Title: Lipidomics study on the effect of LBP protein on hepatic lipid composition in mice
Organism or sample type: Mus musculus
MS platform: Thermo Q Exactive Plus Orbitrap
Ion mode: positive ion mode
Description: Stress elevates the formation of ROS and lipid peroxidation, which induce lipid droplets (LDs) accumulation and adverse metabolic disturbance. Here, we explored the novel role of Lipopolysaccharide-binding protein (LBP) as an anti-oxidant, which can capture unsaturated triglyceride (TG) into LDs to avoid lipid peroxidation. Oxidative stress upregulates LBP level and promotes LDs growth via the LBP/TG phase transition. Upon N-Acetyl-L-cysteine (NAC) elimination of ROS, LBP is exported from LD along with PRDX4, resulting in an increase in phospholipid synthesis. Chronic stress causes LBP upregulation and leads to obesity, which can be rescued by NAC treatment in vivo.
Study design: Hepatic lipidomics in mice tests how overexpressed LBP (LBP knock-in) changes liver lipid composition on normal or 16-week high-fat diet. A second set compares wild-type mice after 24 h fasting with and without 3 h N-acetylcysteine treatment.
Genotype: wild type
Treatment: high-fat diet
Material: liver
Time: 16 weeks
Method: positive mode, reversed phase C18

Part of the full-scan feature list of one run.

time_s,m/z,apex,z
909,327.080,6.0e4,-
909,882.766,4.7e4,-
911,1096.328,5.7e5,1
911,1095.330,4.2e5,-
911,216.924,1.5e5,-
911,519.411,6.4e4,-
911,724.649,5.9e4,-
911,571.464,5.2e4,-
911,686.445,5.1e4,-
911,360.276,4.8e4,-
911,334.297,4.7e4,-
911,413.887,4.7e4,-
912,972.776,2.4e5,-
912,977.732,1.8e5,1
912,335.870,4.7e4,-
916,564.611,1.1e5,-
918,522.564,6.4e5,-
918,573.903,5.3e4,-
920,893.725,1.7e5,1
920,1491.016,8.6e4,-
920,888.769,8.5e4,1
922,985.716,5.8e5,1
922,980.761,3.5e5,1
922,1440.997,2.7e5,1
922,1001.689,2.5e5,1
922,963.732,1.6e5,1
922,1022.787,1.5e5,-
922,1445.952,1.4e5,-
922,1021.788,1.0e5,-
922,573.491,9.4e4,-
922,1007.772,9.2e4,-
922,919.741,6.5e4,-
922,267.963,5.8e4,-
922,874.739,5.4e4,-
923,690.789,4.9e5,1
923,1008.786,1.1e5,-
923,397.297,6.1e4,-
923,427.380,5.0e4,-
924,1423.970,7.8e4,1
924,488.361,6.5e4,-
924,219.139,4.8e4,-
926,1493.947,8.0e5,1
926,365.107,4.2e5,-
926,1515.931,3.7e5,1
926,1487.936,1.6e5,1
926,1509.917,1.4e5,1
926,1503.908,1.4e5,-
926,1525.889,1.3e5,1
926,1505.939,1.1e5,-
926,639.500,1.0e5,-
926,708.516,1.0e5,-
926,908.796,9.9e4,1
926,1496.049,8.6e4,-
926,894.744,7.9e4,-
926,210.081,7.8e4,-
926,913.750,7.7e4,-
926,922.882,7.4e4,-
926,367.249,7.0e4,-
926,295.192,6.6e4,-
926,615.579,5.9e4,-
926,846.708,5.9e4,-
926,399.349,5.9e4,-
926,500.325,5.9e4,-
926,620.534,5.7e4,-
926,223.065,5.6e4,-
926,393.102,5.5e4,-
926,681.490,5.5e4,-
926,275.279,5.5e4,-
926,411.312,4.7e4,-
926,257.268,4.7e4,-
927,712.649,1.9e5,1
927,717.604,9.8e4,1
927,350.256,7.4e4,-
927,247.170,6.1e4,-
927,901.764,5.9e4,-
927,527.438,5.6e4,-
927,934.813,5.6e4,-
927,299.187,5.1e4,-
927,528.429,5.1e4,-
927,342.265,5.0e4,-
927,226.181,4.9e4,-
927,314.242,4.9e4,-
927,943.761,4.9e4,-
929,738.664,3.4e5,1
929,743.619,2.2e5,-
929,692.601,1.9e5,-
929,897.751,1.4e5,1
929,766.695,9.5e4,-
930,666.586,1.8e5,-
930,1475.991,9.8e4,1
930,947.714,8.1e4,-
930,671.542,7.8e4,-
930,552.509,5.4e4,-
930,256.236,5.2e4,-
931,1493.029,4.0e5,1
931,1497.981,1.9e5,1
931,764.680,1.7e5,1
931,769.636,1.4e5,-
931,625.522,1.4e5,-
931,1520.968,6.7e4,-
931,424.899,6.7e4,-
933,301.542,1.1e5,-
933,362.928,5.7e4,-
933,359.317,5.6e4,-
933,223.207,4.8e4,-
933,237.165,4.6e4,-
934,980.283,4.8e4,-
936,1155.332,8.2e5,-
936,1170.348,4.5e5,1
936,1169.349,3.2e5,-
936,209.191,5.0e4,-
937,921.761,1.5e5,1
937,891.786,1.2e5,-
938,895.741,3.0e5,1
938,869.724,9.2e4,1
938,932.811,7.9e4,-
938,221.118,6.5e4,-
938,864.769,5.6e4,-
938,440.871,5.4e4,-
938,340.285,5.2e4,-
938,911.715,5.0e4,-
940,843.707,9.2e4,-
940,305.158,4.8e4,-
941,838.753,8.0e4,-
941,840.712,6.1e4,-
941,591.499,5.2e4,-
943,973.732,1.5e5,-
943,968.774,1.5e5,1
943,873.736,1.0e5,-
943,1447.967,9.1e4,1
943,614.412,4.9e4,-
944,890.785,1.9e5,-
944,931.811,1.0e5,-
944,704.804,9.7e4,-
944,908.812,9.4e4,-
944,899.752,7.9e4,-
944,846.708,5.3e4,-
944,203.092,4.8e4,-
945,892.743,3.1e5,1
945,1443.012,2.4e5,1
945,917.798,1.2e5,1
945,916.799,1.1e5,-
945,236.169,9.0e4,-
945,942.759,8.8e4,-
945,922.885,7.8e4,-
945,913.671,7.4e4,-
945,307.228,6.4e4,-
945,283.155,6.3e4,-
945,210.080,6.1e4,-
945,947.715,5.7e4,-
945,283.176,5.6e4,-
947,1452.001,8.1e5,1
947,1495.961,3.8e5,1
947,1517.947,2.2e5,1
947,897.700,1.9e5,1
947,301.543,9.0e4,-
947,620.534,6.7e4,-
947,369.353,6.0e4,-
947,905.836,5.9e4,-
947,644.499,5.5e4,-
947,344.281,5.4e4,-
947,303.130,5.0e4,-
947,277.181,4.9e4,-
947,358.260,4.6e4,-
948,918.759,4.4e5,1
948,923.714,3.7e5,1
948,1495.044,3.7e5,1
948,627.538,1.7e5,-
948,214.254,5.8e4,-
948,356.354,5.6e4,-
948,366.110,5.4e4,-
949,1499.997,2.2e5,1
949,939.688,1.1e5,1
949,1521.977,9.9e4,1
949,866.728,6.8e4,-
949,247.170,5.9e4,-
951,373.297,6.7e4,-
951,427.380,5.6e4,-
951,401.343,5.4e4,-
951,339.254,5.0e4,-
952,965.704,1.7e5,1
952,872.742,1.4e5,-
952,769.599,9.8e4,-
952,393.102,4.8e4,-
954,944.775,7.8e5,1
954,949.730,5.0e5,1
954,816.712,8.3e4,-
954,973.805,5.7e4,-
954,310.010,5.0e4,-
955,1244.366,6.5e5,1
955,973.731,2.7e5,-
955,223.098,6.8e4,-
955,980.283,5.4e4,-
955,205.123,5.2e4,-
955,312.254,5.2e4,-
956,873.698,7.5e5,1
956,889.672,2.6e5,1
956,845.704,7.2e4,-
956,255.124,6.0e4,-
956,271.155,5.6e4,-
